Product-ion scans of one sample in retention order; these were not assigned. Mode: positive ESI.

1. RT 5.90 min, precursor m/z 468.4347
84.075 ... 2, 85.062 ... 3, 97.097 ... 2, 102.091 ... 14, 184.168 ... 2, 203.090 ... 3, 219.128 ... 2, 257.103 ... 2, 268.270 ... 2, 286.161 ... 2, 311.296 ... 66, 312.294 ... 14, 313.301 ... 3, 322.907 ... 2, 328.319 ... 19, 329.330 ... 2, 355.345 ... 2, 367.924 ... 2, 368.238 ... 2, 368.353 ... 100, 369.354 ... 20, 370.352 ... 5, 382.792 ... 3, 394.363 ... 3, 402.417 ... 2, 412.385 ... 4, 413.372 ... 3, 418.142 ... 2, 427.206 ... 2, 429.703 ... 2, 468.441 ... 28

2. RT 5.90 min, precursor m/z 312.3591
186.050 ... 4, 188.072 ... 5, 257.952 ... 4, 285.181 ... 6, 303.185 ... 16, 304.193 ... 7, 312.361 ... 100

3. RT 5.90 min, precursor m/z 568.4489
81.069 ... 4, 95.086 ... 3, 102.091 ... 4, 123.117 ... 14, 133.092 ... 3, 210.135 ... 3, 229.166 ... 4, 261.177 ... 2, 288.105 ... 3, 299.169 ... 2, 303.191 ... 2, 310.296 ... 2, 311.298 ... 28, 312.303 ... 5, 313.299 ... 7, 321.191 ... 4, 326.180 ... 4, 328.325 ... 4, 334.078 ... 3, 336.062 ... 3, 347.242 ... 3, 368.351 ... 100, 368.670 ... 2, 369.356 ... 12, 370.344 ... 6, 382.455 ... 4, 394.370 ... 5, 395.377 ... 3, 420.164 ... 4, 437.241 ... 4, 447.753 ... 4, 450.441 ... 3, 451.456 ... 3, 513.216 ... 3, 568.454 ... 8

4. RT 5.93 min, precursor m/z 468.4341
84.069 ... 4, 85.061 ... 6, 102.090 ... 5, 123.116 ... 3, 128.117 ... 4, 184.168 ... 4, 196.942 ... 3, 197.112 ... 3, 203.081 ... 3, 259.110 ... 3, 284.116 ... 4, 311.291 ... 81, 312.298 ... 14, 313.295 ... 2, 316.740 ... 3, 328.321 ... 15, 329.333 ... 9, 330.324 ... 3, 368.352 ... 100, 369.353 ... 26, 370.355 ... 7, 383.852 ... 2, 394.361 ... 4, 413.375 ... 3, 414.396 ... 3, 427.210 ... 4, 452.432 ... 3, 457.176 ... 3, 468.440 ... 38

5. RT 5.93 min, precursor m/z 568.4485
68.048 ... 4, 102.090 ... 10, 123.116 ... 22, 128.110 ... 5, 149.130 ... 4, 256.184 ... 3, 283.257 ... 4, 307.160 ... 3, 311.298 ... 32, 312.304 ... 6, 313.267 ... 4, 325.064 ... 3, 328.302 ... 2, 345.107 ... 5, 354.333 ... 4, 368.352 ... 100, 369.355 ... 19, 370.360 ... 7, 381.782 ... 3, 388.260 ... 3, 394.401 ... 3, 395.368 ... 4, 405.106 ... 3, 423.306 ... 5, 452.323 ... 4, 519.342 ... 3, 529.281 ... 4, 554.459 ... 3, 568.452 ... 11

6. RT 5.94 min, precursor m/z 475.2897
121.067 ... 5, 215.061 ... 4, 229.157 ... 6, 233.110 ... 5, 239.144 ... 6, 251.048 ... 100, 252.052 ... 15, 265.864 ... 3, 294.940 ... 5, 307.109 ... 98, 308.106 ... 16, 313.188 ... 4, 315.041 ... 3, 329.198 ... 5, 331.218 ... 4, 361.751 ... 3, 363.170 ... 77, 363.920 ... 3, 364.178 ... 15, 369.159 ... 4, 379.742 ... 5, 381.197 ... 3, 410.215 ... 5, 470.215 ... 4, 473.326 ... 3

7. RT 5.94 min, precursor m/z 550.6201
180.082 ... 5, 297.265 ... 4, 298.348 ... 11, 312.196 ... 5, 316.049 ... 6, 322.243 ... 9, 322.335 ... 5, 371.269 ... 8, 374.161 ... 6, 381.794 ... 7, 390.285 ... 9, 437.228 ... 5, 437.708 ... 6, 447.820 ... 6, 456.290 ... 6, 497.198 ... 7, 546.398 ... 5, 547.432 ... 6, 548.457 ... 6, 550.627 ... 100

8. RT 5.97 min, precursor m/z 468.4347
74.065 ... 3, 84.075 ... 2, 85.062 ... 3, 86.068 ... 3, 102.090 ... 9, 128.110 ... 2, 149.130 ... 3, 175.011 ... 3, 197.067 ... 3, 213.084 ... 2, 214.118 ... 3, 219.109 ... 4, 311.299 ... 42, 312.289 ... 3, 313.298 ... 3, 328.321 ... 14, 329.325 ... 6, 337.110 ... 2, 354.369 ... 2, 368.351 ... 100, 369.148 ... 2, 369.355 ... 14, 370.262 ... 2, 370.360 ... 3, 372.769 ... 2, 407.225 ... 3, 412.387 ... 2, 424.001 ... 3, 438.187 ... 3, 450.441 ... 3, 468.441 ... 45

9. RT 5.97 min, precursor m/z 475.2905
105.068 ... 4, 146.064 ... 3, 149.052 ... 3, 153.066 ... 5, 163.976 ... 3, 173.133 ... 5, 191.179 ... 3, 215.052 ... 3, 243.918 ... 3, 251.048 ... 93, 252.054 ... 7, 272.210 ... 4, 275.067 ... 4, 275.215 ... 3, 307.109 ... 66, 307.335 ... 2, 308.116 ... 10, 320.050 ... 5, 349.181 ... 3, 351.137 ... 5, 363.171 ... 100, 364.175 ... 12, 365.171 ... 7, 380.065 ... 3, 421.223 ... 3, 425.722 ... 5, 473.344 ... 3

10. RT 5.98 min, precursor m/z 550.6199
117.966 ... 28, 195.112 ... 38, 199.158 ... 28, 215.145 ... 28, 228.954 ... 46, 235.168 ... 27, 244.137 ... 38, 256.970 ... 35, 284.858 ... 54, 298.357 ... 100, 299.334 ... 27, 302.042 ... 28, 311.183 ... 32, 322.128 ... 27, 327.239 ... 45, 353.254 ... 32, 370.974 ... 41, 376.395 ... 37, 420.138 ... 41, 421.249 ... 35, 507.326 ... 37, 513.388 ... 42, 529.266 ... 30

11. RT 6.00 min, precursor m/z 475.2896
147.113 ... 4, 177.109 ... 4, 205.038 ... 4, 251.046 ... 100, 252.051 ... 5, 270.058 ... 3, 277.005 ... 4, 277.217 ... 3, 288.159 ... 3, 301.201 ... 2, 307.110 ... 77, 308.117 ... 15, 337.137 ... 4, 363.173 ... 68, 364.175 ... 17, 365.165 ... 3, 367.080 ... 2, 378.029 ... 3, 391.255 ... 4, 419.233 ... 3, 472.379 ... 3

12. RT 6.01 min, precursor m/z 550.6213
141.099 ... 6, 144.075 ... 8, 197.094 ... 4, 223.117 ... 5, 245.054 ... 4, 251.017 ... 4, 279.152 ... 7, 296.320 ... 11, 298.353 ... 20, 324.168 ... 5, 397.673 ... 8, 497.226 ... 5, 517.439 ... 5, 530.219 ... 7, 538.322 ... 5, 550.625 ... 100

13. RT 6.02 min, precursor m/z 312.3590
91.052 ... 11, 135.044 ... 10, 136.064 ... 10, 161.091 ... 18, 162.096 ... 8, 192.141 ... 8, 203.099 ... 7, 205.111 ... 7, 270.194 ... 14, 296.323 ... 5, 297.250 ... 8, 309.869 ... 8, 312.363 ... 100

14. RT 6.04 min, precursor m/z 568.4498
95.085 ... 7, 102.090 ... 16, 123.116 ... 16, 157.119 ... 7, 241.153 ... 6, 283.128 ... 7, 297.275 ... 16, 298.276 ... 6, 299.356 ... 5, 300.206 ... 6, 305.040 ... 6, 311.288 ... 48, 312.184 ... 7, 312.301 ... 14, 313.300 ... 6, 315.187 ... 5, 341.257 ... 9, 343.238 ... 6, 353.217 ... 6, 354.332 ... 14, 368.150 ... 4, 368.351 ... 100, 369.250 ... 5, 369.354 ... 36, 369.771 ... 6, 395.363 ... 6, 523.824 ... 5, 524.408 ... 6, 568.454 ... 23

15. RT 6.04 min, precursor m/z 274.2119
107.070 ... 22, 147.082 ... 21, 158.063 ... 21, 159.064 ... 38, 174.093 ... 17, 199.067 ... 15, 214.127 ... 15, 230.151 ... 30, 231.158 ... 24, 245.174 ... 18, 258.185 ... 100, 259.198 ... 79, 261.042 ... 17, 272.201 ... 32, 272.293 ... 13

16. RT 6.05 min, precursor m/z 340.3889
168.090 ... 82, 186.049 ... 71, 197.004 ... 76, 240.238 ... 50, 267.998 ... 100, 325.339 ... 63, 329.190 ... 74

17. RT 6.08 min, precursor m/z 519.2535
136.064 ... 6, 166.121 ... 7, 174.144 ... 8, 176.084 ... 10, 195.148 ... 6, 205.193 ... 9, 251.039 ... 20, 256.858 ... 6, 270.320 ... 6, 298.365 ... 9, 307.106 ... 10, 317.194 ... 9, 331.079 ... 7, 363.162 ... 18, 364.167 ... 6, 381.196 ... 6, 394.185 ... 7, 419.197 ... 6, 433.357 ... 8, 446.310 ... 6, 451.483 ... 7, 476.316 ... 7, 478.217 ... 9, 519.254 ... 100

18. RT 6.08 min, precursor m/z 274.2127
160.073 ... 9, 160.994 ... 14, 175.057 ... 11, 199.094 ... 8, 202.092 ... 10, 225.141 ... 7, 241.059 ... 12, 242.139 ... 9, 244.167 ... 19, 258.187 ... 100, 259.188 ... 16, 260.209 ... 8, 272.193 ... 20

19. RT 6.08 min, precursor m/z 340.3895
84.075 ... 10, 149.005 ... 8, 153.110 ... 5, 163.144 ... 6, 172.031 ... 7, 186.058 ... 8, 204.054 ... 7, 207.033 ... 8, 240.268 ... 6, 247.164 ... 6, 258.177 ... 6, 311.183 ... 6, 316.184 ... 6, 340.390 ... 100

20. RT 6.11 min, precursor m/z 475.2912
175.012 ... 6, 199.077 ... 3, 202.137 ... 3, 205.038 ... 5, 251.049 ... 100, 251.739 ... 2, 252.051 ... 16, 267.196 ... 2, 292.073 ... 3, 307.109 ... 59, 308.118 ... 7, 308.211 ... 2, 313.369 ... 4, 313.685 ... 3, 325.114 ... 4, 362.909 ... 2, 363.175 ... 54, 364.173 ... 17, 365.178 ... 5, 367.202 ... 3, 381.184 ... 3, 419.237 ... 2, 426.209 ... 3

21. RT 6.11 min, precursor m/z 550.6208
109.098 ... 7, 164.009 ... 5, 183.114 ... 4, 229.176 ... 6, 254.148 ... 4, 285.138 ... 5, 297.342 ... 3, 298.347 ... 10, 329.029 ... 6, 341.234 ... 4, 514.935 ... 3, 548.322 ... 3, 550.627 ... 100

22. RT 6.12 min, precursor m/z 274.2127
130.065 ... 3, 145.049 ... 2, 159.059 ... 3, 172.073 ... 3, 175.062 ... 3, 188.107 ... 2, 212.108 ... 2, 230.154 ... 2, 232.173 ... 2, 244.169 ... 9, 246.173 ... 2, 249.102 ... 2, 258.187 ... 34, 259.198 ... 8, 260.178 ... 5, 272.199 ... 15, 274.215 ... 100

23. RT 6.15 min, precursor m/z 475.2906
147.124 ... 6, 178.077 ... 9, 251.045 ... 100, 252.049 ... 14, 253.051 ... 18, 273.210 ... 7, 285.159 ... 10, 307.112 ... 78, 308.112 ... 19, 363.170 ... 66, 364.176 ... 12, 365.181 ... 15, 419.224 ... 13, 433.150 ... 5, 433.238 ... 9, 439.176 ... 8, 473.496 ... 8

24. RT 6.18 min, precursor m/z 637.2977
105.074 ... 5, 141.077 ... 4, 143.090 ... 6, 147.115 ... 36, 148.120 ... 4, 163.016 ... 11, 171.112 ... 6, 175.020 ... 5, 227.039 ... 5, 227.202 ... 4, 233.071 ... 4, 239.055 ... 10, 272.141 ... 5, 283.096 ... 5, 305.275 ... 4, 319.879 ... 4, 325.282 ... 5, 337.022 ... 57, 338.036 ... 8, 371.760 ... 6, 393.085 ... 54, 394.093 ... 9, 415.941 ... 6, 449.162 ... 8, 469.116 ... 19, 470.109 ... 9, 495.395 ... 4, 505.103 ... 6, 525.178 ... 44, 526.178 ... 18, 558.729 ... 4, 581.243 ... 100, 582.245 ... 34, 583.242 ... 10, 633.903 ... 4, 637.301 ... 15

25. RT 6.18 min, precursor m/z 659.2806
87.040 ... 9, 107.057 ... 7, 149.062 ... 5, 164.115 ... 6, 219.175 ... 5, 245.124 ... 7, 267.130 ... 12, 268.134 ... 9, 274.254 ... 5, 318.205 ... 6, 323.183 ... 6, 325.133 ... 5, 330.099 ... 7, 393.124 ... 4, 397.331 ... 6, 415.162 ... 7, 416.188 ... 4, 432.946 ... 5, 471.238 ... 7, 494.459 ... 7, 525.197 ... 4, 527.297 ... 6, 528.308 ... 4, 539.418 ... 6, 546.279 ... 7, 655.721 ... 5, 659.288 ... 100

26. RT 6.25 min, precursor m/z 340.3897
240.235 ... 11, 248.198 ... 3, 256.143 ... 3, 340.393 ... 100

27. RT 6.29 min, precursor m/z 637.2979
132.094 ... 2, 141.073 ... 4, 147.117 ... 15, 148.117 ... 2, 151.012 ... 3, 160.092 ... 2, 163.019 ... 3, 170.080 ... 2, 175.022 ... 2, 178.955 ... 1, 181.024 ... 2, 187.015 ... 1, 189.170 ... 2, 239.045 ... 10, 260.994 ... 3, 283.109 ... 5, 295.110 ... 3, 337.025 ... 66, 338.025 ... 11, 340.033 ... 2, 355.023 ... 2, 393.088 ... 51, 394.084 ... 6, 395.093 ... 3, 413.054 ... 2, 449.148 ... 2, 469.119 ... 7, 470.117 ... 5, 525.178 ... 42, 526.183 ... 13, 527.195 ... 2, 581.243 ... 100, 581.456 ... 2, 582.245 ... 28, 583.252 ... 5, 637.306 ... 17

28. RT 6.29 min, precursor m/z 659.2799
149.107 ... 3, 305.286 ... 3, 311.296 ... 3, 335.221 ... 5, 338.028 ... 4, 355.042 ... 3, 385.465 ... 4, 391.160 ... 6, 481.310 ... 4, 527.201 ... 4, 583.243 ... 4, 645.188 ... 3, 645.333 ... 3, 657.493 ... 4, 659.286 ... 100

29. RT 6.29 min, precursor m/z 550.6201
203.108 ... 2, 243.123 ... 3, 298.349 ... 10, 298.927 ... 2, 299.340 ... 1, 300.350 ... 2, 302.187 ... 3, 325.179 ... 2, 325.950 ... 3, 377.213 ... 2, 440.272 ... 2, 458.049 ... 3, 518.848 ... 3, 547.869 ... 1, 548.620 ... 2, 550.626 ... 100

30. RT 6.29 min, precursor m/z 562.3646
133.085 ... 40, 153.127 ... 40, 163.148 ... 58, 175.113 ... 46, 199.167 ... 100, 209.194 ... 64, 215.164 ... 37, 217.085 ... 43, 217.188 ... 39, 231.100 ... 40, 310.217 ... 34, 312.140 ... 43, 375.185 ... 33, 395.098 ... 43, 521.305 ... 28, 559.487 ... 57, 560.407 ... 72

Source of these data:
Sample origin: Pseudomonas aeruginosa
Mass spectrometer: microTOF LC
Extract: ethyl acetate/methanol
Genotype: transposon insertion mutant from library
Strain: PA14
Title: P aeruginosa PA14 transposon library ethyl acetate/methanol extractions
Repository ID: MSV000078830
